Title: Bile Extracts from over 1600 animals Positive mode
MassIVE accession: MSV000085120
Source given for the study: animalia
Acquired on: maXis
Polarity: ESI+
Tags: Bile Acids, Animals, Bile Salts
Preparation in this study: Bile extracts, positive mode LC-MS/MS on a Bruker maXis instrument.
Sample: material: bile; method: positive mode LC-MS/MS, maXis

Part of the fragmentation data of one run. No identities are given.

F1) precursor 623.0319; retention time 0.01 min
540.006/1.00
623.033/0.93
477.989/0.41
558.015/0.33
475.994/0.28
393.971/0.25
455.987/0.23
413.978/0.16
415.973/0.14
541.006/0.13

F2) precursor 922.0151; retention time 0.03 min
922.015/1.00
301.143/0.04
677.979/0.04
789.951/0.02

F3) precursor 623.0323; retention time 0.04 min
540.006/1.00
623.031/1.00
477.990/0.40
558.018/0.34
455.986/0.21
393.970/0.19
475.989/0.19
413.979/0.15
415.971/0.13
541.013/0.13

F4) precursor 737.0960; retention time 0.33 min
622.026/1.00
116.066/0.27
623.031/0.13
539.995/0.09
114.065/0.09
624.035/0.06
117.074/0.05

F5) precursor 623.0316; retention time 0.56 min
540.006/1.00
623.031/0.96
477.990/0.40
558.019/0.33
455.987/0.23
475.995/0.22
393.968/0.21
413.974/0.16
415.973/0.14
541.007/0.12

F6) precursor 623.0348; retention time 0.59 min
540.006/1.00
623.033/0.89
477.991/0.44
558.019/0.38
393.970/0.26
475.992/0.23
455.984/0.18
413.975/0.16
331.954/0.15
415.971/0.14

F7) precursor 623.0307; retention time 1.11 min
623.032/1.00
540.005/0.98
477.989/0.44
558.016/0.41
475.994/0.27
455.988/0.24
393.970/0.24
413.976/0.17
331.952/0.15
541.012/0.14

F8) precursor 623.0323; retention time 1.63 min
540.006/1.00
623.032/0.97
477.988/0.40
558.015/0.36
393.968/0.23
475.995/0.23
455.988/0.20
413.978/0.19
415.972/0.14
541.014/0.13

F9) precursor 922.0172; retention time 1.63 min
922.017/1.00
790.018/0.05
677.979/0.03
651.439/0.03
526.947/0.02

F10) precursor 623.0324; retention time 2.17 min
540.008/1.00
623.032/0.89
477.986/0.38
558.015/0.31
475.994/0.27
393.971/0.24
455.986/0.22
415.971/0.17
413.977/0.14
331.955/0.13

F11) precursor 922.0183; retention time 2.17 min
922.019/1.00
301.142/0.04
790.005/0.03
622.033/0.03
151.020/0.03

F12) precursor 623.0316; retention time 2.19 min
540.006/1.00
623.033/0.92
477.988/0.38
558.017/0.31
475.993/0.25
393.969/0.24
455.989/0.22
415.974/0.17
413.978/0.15
331.955/0.12

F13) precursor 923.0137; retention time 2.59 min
301.071/1.00
923.016/0.30
302.072/0.15

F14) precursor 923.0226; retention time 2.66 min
301.070/1.00
923.026/0.21
302.076/0.16
301.018/0.09
303.079/0.06
789.994/0.04

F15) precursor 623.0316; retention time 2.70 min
540.005/1.00
623.031/0.93
477.988/0.37
558.019/0.32
393.970/0.25
475.993/0.23
455.986/0.19
413.980/0.16
331.951/0.13
541.010/0.13

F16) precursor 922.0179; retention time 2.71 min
922.018/1.00
301.064/0.43
302.079/0.07
226.023/0.06
789.984/0.03
319.076/0.03
294.043/0.03
499.153/0.03
496.930/0.03
789.935/0.03

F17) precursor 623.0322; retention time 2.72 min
540.006/1.00
623.032/0.98
477.990/0.44
558.017/0.34
475.994/0.26
393.969/0.22
413.976/0.19
455.986/0.19
415.970/0.15
331.949/0.14

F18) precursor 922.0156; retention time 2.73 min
922.013/1.00
301.067/0.25
302.081/0.04
789.979/0.03
226.027/0.03
301.012/0.03
677.946/0.03
476.932/0.03
300.926/0.03
622.038/0.03

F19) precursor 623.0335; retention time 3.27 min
540.006/1.00
623.033/0.83
477.986/0.35
558.020/0.34
393.968/0.26
475.994/0.25
455.987/0.24
415.972/0.16
413.978/0.15
541.012/0.14

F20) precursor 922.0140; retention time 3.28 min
922.014/1.00
790.005/0.04
159.063/0.04
511.983/0.03

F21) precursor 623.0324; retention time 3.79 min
540.006/1.00
623.031/0.92
477.989/0.40
558.016/0.38
475.995/0.23
393.970/0.23
413.977/0.20
455.987/0.19
415.972/0.16
541.003/0.14

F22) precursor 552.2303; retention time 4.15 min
552.231/1.00
534.216/0.14
147.997/0.08
262.123/0.07
516.237/0.06
327.160/0.06
265.152/0.06
509.256/0.05
534.169/0.05
201.996/0.05

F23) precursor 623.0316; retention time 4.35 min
540.006/1.00
623.032/0.99
477.989/0.42
558.017/0.33
475.994/0.22
393.969/0.22
455.985/0.20
415.970/0.15
413.977/0.14
331.953/0.13

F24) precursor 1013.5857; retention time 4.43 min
480.277/1.00
481.283/0.33
498.290/0.18
520.270/0.14
462.266/0.10
482.289/0.07
521.270/0.06
499.290/0.06

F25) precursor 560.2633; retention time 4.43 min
560.261/1.00
149.136/0.07
524.247/0.07
558.217/0.07
557.258/0.05
554.251/0.05
337.260/0.04
172.104/0.04
201.164/0.04
197.976/0.03

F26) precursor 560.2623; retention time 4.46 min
560.265/1.00
169.987/0.08
558.206/0.05
557.283/0.04
107.079/0.04
420.305/0.03
554.209/0.03
558.258/0.03
467.022/0.03
294.074/0.03

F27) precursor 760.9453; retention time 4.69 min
464.282/1.00
522.284/0.60
465.285/0.32
504.275/0.31
486.261/0.30
523.284/0.21
482.291/0.17
505.276/0.11
466.283/0.10
487.265/0.07

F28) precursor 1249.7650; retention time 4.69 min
464.282/1.00
482.293/0.97
999.607/0.56
500.306/0.51
1000.614/0.31
465.286/0.27
483.296/0.24
1001.599/0.14
501.307/0.12
466.281/0.10

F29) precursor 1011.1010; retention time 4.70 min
464.282/1.00
522.285/0.94
482.291/0.45
465.287/0.30
523.287/0.27
483.293/0.13
524.284/0.12
500.304/0.12
999.603/0.08
504.273/0.08

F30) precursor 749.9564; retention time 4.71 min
464.282/1.00
465.285/0.33
466.281/0.10
482.291/0.10
339.268/0.05

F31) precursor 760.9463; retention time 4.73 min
464.280/1.00
522.284/0.64
465.288/0.37
504.279/0.31
486.268/0.29
523.294/0.19
482.289/0.14
505.277/0.13
466.280/0.10
339.261/0.09

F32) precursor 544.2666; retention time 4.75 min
544.266/1.00
526.263/0.09
542.247/0.05
524.240/0.03
526.201/0.02
527.260/0.02
242.009/0.02
527.174/0.01
519.214/0.01
541.187/0.01

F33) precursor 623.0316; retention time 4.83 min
540.006/1.00
623.031/0.83
477.990/0.40
558.020/0.37
475.993/0.25
393.969/0.21
455.987/0.19
413.977/0.19
415.972/0.16
331.955/0.14

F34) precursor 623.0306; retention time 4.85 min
540.005/1.00
623.032/0.85
477.988/0.37
558.015/0.33
475.993/0.21
393.968/0.21
455.982/0.18
541.004/0.14
331.954/0.12
415.970/0.12

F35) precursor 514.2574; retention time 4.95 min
514.256/1.00
126.024/0.13
464.279/0.13
147.112/0.09
189.155/0.08
339.232/0.08
339.274/0.07
283.253/0.07
201.169/0.06
283.225/0.06

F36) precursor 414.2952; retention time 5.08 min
414.294/1.00
215.179/0.08
161.132/0.06
177.126/0.06
189.159/0.06
163.142/0.05
321.255/0.04
203.177/0.04
189.128/0.04
171.097/0.03

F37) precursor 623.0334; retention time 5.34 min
540.006/1.00
623.032/0.78
477.989/0.42
558.019/0.33
475.994/0.23
393.970/0.22
415.974/0.19
455.986/0.19
413.981/0.18
331.956/0.12

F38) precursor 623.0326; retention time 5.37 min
540.007/1.00
623.032/0.98
477.989/0.35
558.016/0.33
475.990/0.26
393.969/0.25
455.987/0.22
413.978/0.16
351.960/0.15
415.972/0.13

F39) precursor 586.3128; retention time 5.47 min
586.319/1.00
135.122/0.06
257.130/0.05
568.310/0.05
140.060/0.05
288.124/0.05

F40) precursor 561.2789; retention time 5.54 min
142.938/1.00
561.278/0.15
441.335/0.07
144.943/0.07
133.966/0.06
160.948/0.05
394.991/0.05

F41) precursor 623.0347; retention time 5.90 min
540.005/1.00
623.031/0.84
477.991/0.52
558.018/0.28
393.969/0.23
475.993/0.22
455.988/0.22
413.976/0.16
541.013/0.15
415.971/0.13

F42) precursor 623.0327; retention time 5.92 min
540.008/1.00
623.034/0.84
477.987/0.35
558.016/0.34
475.991/0.25
393.971/0.23
455.988/0.21
415.969/0.19
413.981/0.16
541.009/0.15

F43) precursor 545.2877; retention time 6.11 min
142.936/1.00
545.293/0.20
485.266/0.13
487.281/0.11
160.947/0.09
206.021/0.07
258.999/0.06
122.023/0.05

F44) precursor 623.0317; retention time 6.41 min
540.007/1.00
623.033/0.81
477.986/0.45
558.015/0.43
455.988/0.28
393.968/0.26
475.993/0.23
415.973/0.18
331.952/0.17
413.979/0.16

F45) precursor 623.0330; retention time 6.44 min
540.007/1.00
623.031/0.81
477.990/0.42
558.017/0.31
455.986/0.30
393.965/0.24
475.995/0.21
331.952/0.18
413.974/0.17
415.975/0.14

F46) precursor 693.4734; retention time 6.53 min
693.474/1.00
135.001/0.09
532.782/0.05
366.196/0.05
396.937/0.05

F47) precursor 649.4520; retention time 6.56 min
649.450/1.00
335.197/0.07
256.992/0.06
324.898/0.05
235.971/0.05
336.192/0.05
443.199/0.05

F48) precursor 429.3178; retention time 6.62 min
429.320/1.00
311.296/0.25
103.047/0.06
254.943/0.05
312.291/0.05

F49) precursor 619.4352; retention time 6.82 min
619.438/1.00
540.007/0.69
477.987/0.34
558.018/0.31
475.993/0.28
393.969/0.26
455.990/0.20
413.980/0.16
331.957/0.15
415.964/0.11

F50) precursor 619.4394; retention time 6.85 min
619.438/1.00
540.007/0.49
558.019/0.19
477.985/0.19
393.972/0.14
455.991/0.11
413.975/0.11
475.990/0.10
331.955/0.08
539.938/0.08

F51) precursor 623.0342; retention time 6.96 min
540.000/1.00
623.032/0.96
477.989/0.50
558.019/0.39
393.971/0.29
475.989/0.27
455.987/0.25
331.953/0.15
415.959/0.14
413.963/0.13

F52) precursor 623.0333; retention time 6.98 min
540.005/1.00
623.030/0.89
477.990/0.40
558.017/0.33
393.971/0.26
475.992/0.21
413.977/0.20
455.980/0.20
331.953/0.15
415.970/0.14

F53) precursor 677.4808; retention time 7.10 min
677.483/1.00
200.953/0.11
135.000/0.07
158.964/0.06
298.870/0.04
349.044/0.04
225.863/0.04

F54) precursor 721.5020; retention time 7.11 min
721.512/1.00
184.074/0.18
542.479/0.13
174.947/0.10
666.462/0.06
166.927/0.05
200.954/0.05

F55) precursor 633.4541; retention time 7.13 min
633.452/1.00
301.133/0.06
209.948/0.02
134.995/0.02
226.952/0.02
264.257/0.02
257.123/0.02
354.167/0.02
299.128/0.02
234.951/0.02

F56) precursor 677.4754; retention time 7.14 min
677.482/1.00
200.948/0.08
336.932/0.06
349.057/0.05
184.065/0.04
174.949/0.04
348.139/0.03

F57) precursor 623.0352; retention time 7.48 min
540.004/1.00
623.031/0.98
477.989/0.39
475.992/0.28
558.017/0.27
455.984/0.27
393.970/0.25
541.008/0.18
415.971/0.18
331.954/0.14

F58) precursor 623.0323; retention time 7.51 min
540.006/1.00
623.031/0.82
477.990/0.36
558.019/0.29
475.989/0.22
455.982/0.20
393.973/0.19
413.978/0.18
415.970/0.18
331.955/0.10

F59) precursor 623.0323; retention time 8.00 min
540.004/1.00
623.031/0.85
477.987/0.45
393.969/0.26
558.015/0.25
475.993/0.25
415.967/0.17
289.940/0.14
331.953/0.14
413.967/0.14

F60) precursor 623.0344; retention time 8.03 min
623.032/1.00
540.007/0.94
477.990/0.34
393.972/0.27
558.017/0.25
455.988/0.20
415.974/0.17
541.003/0.16
476.001/0.14
413.988/0.14

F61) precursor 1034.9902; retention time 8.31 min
360.323/1.00
361.321/0.18
226.948/0.17
360.212/0.07
158.967/0.06
490.870/0.06
430.896/0.05
420.888/0.05
488.905/0.04

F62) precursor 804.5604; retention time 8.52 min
184.072/1.00
621.491/0.29
200.953/0.24
745.484/0.15
146.980/0.14
746.489/0.10
624.570/0.08
622.494/0.08
226.943/0.07
336.912/0.07

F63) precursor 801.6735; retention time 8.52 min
184.072/1.00
226.955/0.17
621.475/0.16
200.952/0.16
146.984/0.16
745.479/0.10
186.081/0.08
622.489/0.07
336.925/0.07
270.977/0.06

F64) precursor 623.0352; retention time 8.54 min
540.006/1.00
623.030/0.75
477.997/0.40
393.968/0.31
558.016/0.28
455.984/0.28
475.986/0.22
413.974/0.19
331.951/0.19
415.976/0.16

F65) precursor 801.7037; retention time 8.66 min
184.072/1.00
200.949/0.31
226.946/0.28
621.487/0.13
745.480/0.10
158.967/0.09
270.972/0.09
146.972/0.08
336.922/0.07
216.915/0.07

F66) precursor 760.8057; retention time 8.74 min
184.073/1.00
226.952/0.20
216.923/0.12
200.950/0.08
185.071/0.06

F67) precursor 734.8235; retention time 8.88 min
184.072/1.00
200.951/0.33
226.952/0.22
158.962/0.09
185.077/0.06
394.821/0.06
336.904/0.05
430.830/0.04

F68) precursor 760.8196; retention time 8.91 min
184.071/1.00
226.951/0.45
216.920/0.23
158.965/0.13
200.953/0.12
352.893/0.12
200.933/0.07
218.919/0.06
420.892/0.05
336.930/0.05

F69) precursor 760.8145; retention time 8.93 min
184.072/1.00
226.952/0.72
216.922/0.25
158.964/0.24
200.951/0.16
352.894/0.15
352.801/0.12
420.887/0.10
218.916/0.08
294.946/0.08

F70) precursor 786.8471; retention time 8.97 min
184.073/1.00
200.950/0.22
784.180/0.21
226.955/0.20
785.188/0.17
783.182/0.16
310.930/0.15
185.078/0.12
378.915/0.10
242.934/0.10

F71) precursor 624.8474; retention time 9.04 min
622.028/1.00
540.010/0.19
623.034/0.17
226.949/0.15
158.963/0.12
216.920/0.10
200.950/0.08
558.014/0.06
413.980/0.05
455.988/0.05

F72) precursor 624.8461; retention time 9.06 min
622.030/1.00
623.035/0.23
226.947/0.22
539.999/0.20
216.921/0.17
158.964/0.12
200.950/0.08
475.995/0.07
477.998/0.05
415.968/0.05

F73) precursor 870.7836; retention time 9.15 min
226.950/1.00
200.953/0.52
362.931/0.23
158.962/0.20
394.885/0.16
294.926/0.14
336.933/0.13
462.880/0.12
216.922/0.12
395.883/0.11

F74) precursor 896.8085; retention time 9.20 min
226.949/1.00
216.920/0.33
420.886/0.29
218.920/0.25
352.898/0.23
200.953/0.20
294.946/0.13
336.926/0.13
422.882/0.12
362.910/0.10

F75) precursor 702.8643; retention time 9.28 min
226.950/1.00
158.965/0.24
200.952/0.18
362.928/0.08
216.915/0.07
270.977/0.05
294.927/0.04
218.915/0.04

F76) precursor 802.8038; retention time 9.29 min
226.951/1.00
200.952/0.23
158.964/0.22
326.900/0.21
336.922/0.18
394.889/0.15
216.922/0.14
328.895/0.10
228.955/0.09
396.914/0.08

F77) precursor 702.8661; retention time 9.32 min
226.949/1.00
158.968/0.25
200.948/0.11
294.929/0.07
206.895/0.06
227.959/0.06
228.956/0.05
244.975/0.05
362.923/0.04

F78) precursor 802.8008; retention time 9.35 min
226.951/1.00
200.953/0.47
158.962/0.40
336.934/0.15
216.918/0.14
394.887/0.10
184.078/0.10
430.913/0.10
134.997/0.09
362.928/0.09

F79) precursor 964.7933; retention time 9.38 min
226.953/1.00
216.926/0.28
352.898/0.24
430.919/0.19
158.961/0.17
200.954/0.16
420.877/0.15
362.924/0.12
218.919/0.11
422.868/0.10

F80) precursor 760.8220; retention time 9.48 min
226.950/1.00
216.922/0.44
158.960/0.22
218.919/0.20
184.070/0.15
352.901/0.15
227.956/0.11
200.944/0.10
294.943/0.10
362.930/0.10

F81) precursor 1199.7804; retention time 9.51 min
1199.781/1.00
226.950/0.66
270.976/0.18
430.911/0.15
362.923/0.13
216.923/0.12
488.874/0.11
420.881/0.09
694.832/0.09
656.813/0.09

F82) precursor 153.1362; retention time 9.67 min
153.137/1.00
96.079/0.14
137.107/0.06
125.104/0.05
103.047/0.05

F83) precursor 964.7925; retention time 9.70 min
226.952/1.00
216.921/0.44
420.885/0.33
200.951/0.21
488.869/0.21
430.904/0.19
362.915/0.18
218.925/0.18
352.878/0.14
270.977/0.14

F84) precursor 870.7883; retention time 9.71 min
226.950/1.00
200.954/0.32
158.961/0.20
216.925/0.16
362.924/0.15
270.976/0.12
430.914/0.11
294.942/0.11
268.952/0.11
326.899/0.11

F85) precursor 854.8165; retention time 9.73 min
226.950/1.00
200.952/0.25
378.915/0.18
226.918/0.18
216.922/0.16
158.961/0.15
362.921/0.15
310.919/0.12
243.934/0.12
446.897/0.12

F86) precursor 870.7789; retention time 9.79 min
226.948/1.00
200.953/0.22
362.923/0.15
270.978/0.14
158.961/0.12
326.895/0.10
336.925/0.08
396.883/0.07
394.894/0.07
294.933/0.07

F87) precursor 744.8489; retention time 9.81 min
200.949/1.00
226.952/0.35
336.922/0.23
216.920/0.20
270.974/0.16
158.963/0.13
135.003/0.10
404.911/0.07
268.945/0.06
325.207/0.05

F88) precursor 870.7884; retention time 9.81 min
226.949/1.00
336.921/0.30
200.950/0.24
362.925/0.22
158.964/0.17
270.973/0.14
216.918/0.12
462.866/0.10
430.920/0.10
134.999/0.10

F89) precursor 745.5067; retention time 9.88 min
200.951/1.00
226.950/0.41
336.931/0.26
270.976/0.21
685.444/0.20
158.964/0.16
134.998/0.11
352.906/0.11
686.461/0.10
216.923/0.10

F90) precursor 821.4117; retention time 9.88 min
685.432/1.00
226.950/0.62
686.433/0.58
216.925/0.38
218.922/0.23
200.950/0.20
685.333/0.17
158.965/0.16
342.872/0.11
352.898/0.11

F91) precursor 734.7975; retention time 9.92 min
226.950/1.00
200.948/0.32
158.963/0.24
135.001/0.19
362.925/0.13
294.944/0.12
270.978/0.10
184.066/0.09
218.921/0.08
430.914/0.07

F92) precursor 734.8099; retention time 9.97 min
226.951/1.00
200.954/0.24
158.962/0.22
270.978/0.10
362.920/0.10
216.918/0.09
260.955/0.07
294.931/0.07
324.898/0.07
134.012/0.06

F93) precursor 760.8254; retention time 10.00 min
226.951/1.00
216.924/0.43
352.895/0.16
294.944/0.16
218.918/0.15
362.930/0.12
158.964/0.11
184.077/0.08
420.881/0.07
354.890/0.07

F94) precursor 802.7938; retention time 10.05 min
226.953/1.00
200.953/0.36
158.964/0.22
270.978/0.14
294.939/0.10
362.933/0.10
216.923/0.09
336.923/0.09
310.934/0.09
430.903/0.08

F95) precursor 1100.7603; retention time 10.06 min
226.952/1.00
362.918/0.31
420.884/0.31
430.918/0.20
488.874/0.19
352.902/0.15
556.863/0.13
158.967/0.13
134.998/0.13
488.849/0.12

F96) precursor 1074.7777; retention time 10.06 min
226.951/1.00
430.922/0.26
362.926/0.24
216.920/0.21
158.962/0.19
336.937/0.12
294.928/0.11
498.904/0.11
158.936/0.10
226.905/0.09

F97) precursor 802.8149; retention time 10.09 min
226.953/1.00
158.965/0.22
270.983/0.14
200.955/0.13
294.941/0.13
362.918/0.12
226.910/0.09
430.909/0.08
216.920/0.08
336.926/0.08

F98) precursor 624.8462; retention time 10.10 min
622.027/1.00
226.949/0.84
216.921/0.75
158.964/0.48
623.038/0.31
621.968/0.27
200.952/0.21
218.920/0.16
540.015/0.15
270.979/0.12

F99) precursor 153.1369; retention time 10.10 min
153.135/1.00
125.106/0.11
135.098/0.05
136.061/0.04

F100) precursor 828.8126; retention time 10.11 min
226.952/1.00
216.920/0.42
158.965/0.24
352.891/0.16
420.875/0.15
218.916/0.14
362.915/0.14
430.895/0.12
200.949/0.11
301.140/0.10

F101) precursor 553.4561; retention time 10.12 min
553.454/1.00
226.946/0.36
551.634/0.35
550.620/0.31
158.963/0.26
216.924/0.25
550.556/0.14
148.937/0.08
146.982/0.08
135.005/0.07

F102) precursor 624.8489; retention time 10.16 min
622.027/1.00
226.950/0.53
216.924/0.45
158.964/0.33
623.044/0.19
200.947/0.14
218.910/0.13
539.995/0.11
352.895/0.07
476.006/0.06

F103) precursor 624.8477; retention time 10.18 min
622.030/1.00
226.949/0.59
216.921/0.39
158.963/0.32
623.026/0.24
540.006/0.19
218.916/0.15
477.972/0.11
621.921/0.10
558.007/0.10

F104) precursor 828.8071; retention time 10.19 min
226.950/1.00
216.923/0.36
352.896/0.34
420.884/0.28
200.953/0.19
294.942/0.14
158.962/0.13
362.921/0.12
218.913/0.11
430.904/0.10

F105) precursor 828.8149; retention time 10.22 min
226.948/1.00
216.923/0.55
352.899/0.40
362.919/0.26
218.920/0.18
158.963/0.17
420.882/0.17
200.948/0.13
216.889/0.08
135.007/0.07

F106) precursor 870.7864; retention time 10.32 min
226.952/1.00
200.951/0.37
158.962/0.22
362.929/0.21
270.973/0.20
430.914/0.19
336.926/0.13
294.935/0.10
394.884/0.09
336.901/0.08

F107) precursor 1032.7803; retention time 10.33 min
226.949/1.00
420.886/0.34
158.962/0.33
430.905/0.33
352.896/0.25
362.920/0.23
488.880/0.22
354.888/0.19
422.878/0.14
498.902/0.12

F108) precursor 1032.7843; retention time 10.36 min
226.953/1.00
420.881/0.32
430.918/0.19
352.906/0.19
200.950/0.18
158.960/0.16
488.886/0.16
362.922/0.15
270.980/0.14
216.919/0.13

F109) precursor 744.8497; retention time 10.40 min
200.952/1.00
270.978/0.44
226.947/0.42
336.924/0.30
135.007/0.15
404.925/0.13
404.883/0.09
268.943/0.08
158.960/0.06
437.176/0.06

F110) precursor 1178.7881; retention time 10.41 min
226.952/1.00
430.911/0.63
362.921/0.33
158.962/0.31
634.892/0.27
498.890/0.23
702.850/0.18
566.887/0.18
770.857/0.12
566.837/0.11

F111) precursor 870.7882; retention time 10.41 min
226.952/1.00
158.966/0.23
362.927/0.18
200.949/0.15
270.980/0.14
294.937/0.12
430.909/0.11
336.930/0.07
326.897/0.06
216.924/0.05

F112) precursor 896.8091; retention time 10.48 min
226.950/1.00
216.924/0.41
420.886/0.29
352.902/0.26
158.962/0.23
362.909/0.23
270.978/0.18
294.933/0.17
336.914/0.17
354.894/0.13

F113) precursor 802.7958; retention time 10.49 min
226.949/1.00
158.963/0.15
200.954/0.14
362.925/0.14
430.919/0.08
294.924/0.08
336.925/0.08
270.979/0.07
158.934/0.06
200.929/0.05

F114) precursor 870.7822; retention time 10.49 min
226.950/1.00
158.966/0.20
362.923/0.20
200.952/0.17
294.930/0.12
430.906/0.10
270.966/0.09
226.913/0.08
336.924/0.07
218.917/0.06

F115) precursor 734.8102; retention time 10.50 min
226.950/1.00
158.961/0.32
362.927/0.25
200.952/0.25
226.907/0.15
430.911/0.10
270.983/0.10
135.001/0.10
294.913/0.09
270.964/0.07

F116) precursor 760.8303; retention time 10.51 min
226.948/1.00
216.918/0.26
158.960/0.23
352.899/0.20
227.958/0.13
218.912/0.13
184.073/0.08
200.958/0.06
362.930/0.06
294.940/0.06

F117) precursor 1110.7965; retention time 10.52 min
226.951/1.00
430.912/0.73
362.931/0.41
498.898/0.30
566.890/0.18
158.964/0.14
702.841/0.13
430.843/0.13
634.884/0.12
362.892/0.12

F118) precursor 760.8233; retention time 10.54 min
226.951/1.00
216.923/0.49
352.894/0.18
158.963/0.12
218.917/0.11
200.957/0.09
362.923/0.08
354.898/0.07
420.884/0.07
336.922/0.05
